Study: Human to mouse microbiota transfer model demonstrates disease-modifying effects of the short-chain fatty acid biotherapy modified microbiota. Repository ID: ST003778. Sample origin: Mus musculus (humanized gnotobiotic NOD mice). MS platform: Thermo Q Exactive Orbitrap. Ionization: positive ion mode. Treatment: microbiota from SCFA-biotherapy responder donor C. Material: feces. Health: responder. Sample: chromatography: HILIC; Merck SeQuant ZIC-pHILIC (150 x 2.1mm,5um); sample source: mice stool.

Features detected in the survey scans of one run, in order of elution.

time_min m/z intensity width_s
10.86 459.0782 2.7e6 14
10.86 360.1650 2.2e6 25
10.86 273.0020 2.2e6 24
10.86 537.1701 1.7e6 9
10.86 451.1325 1.4e6 16
10.86 368.2180 1.1e6 9
10.86 351.1549 1.1e6 35
10.88 225.0985 5.2e6 19
10.88 208.0281 4.2e6 18
10.88 272.1252 3.7e6 60
10.88 278.1131 2.3e6 12
10.88 232.0818 1.9e6 9
10.88 332.1337 1.3e6 24
10.88 300.0942 1.3e6 10
10.88 271.0813 1.3e6 26
10.88 328.1584 1.2e6 16
10.89 208.0975 4.7e6 19
10.89 334.1763 3.6e6 15
10.89 368.1469 2.7e6 21
10.89 559.1515 2.6e6 10
10.89 313.0524 2.0e6 15
10.89 373.1604 1.8e6 34
10.89 480.0550 1.5e6 8
10.89 249.1091 1.1e6 14
10.89 354.1179 1.1e6 10
10.89 175.0721 1.0e6 30
10.91 269.1121 2.5e6 64
10.91 266.0889 2.4e6 26
10.91 324.1110 2.1e6 14
10.91 477.2353 1.6e6 17
10.91 217.0898 1.4e6 24
10.92 290.0866 4.4e6 17
10.92 288.1436 3.8e6 18
10.92 201.0876 2.4e6 37
10.92 260.1025 2.0e6 11
10.92 262.0928 1.7e6 30
10.92 342.1548 1.7e6 14
10.92 341.1836 1.2e6 19
10.92 185.0925 1.1e6 15
10.94 241.1068 1.5e6 25
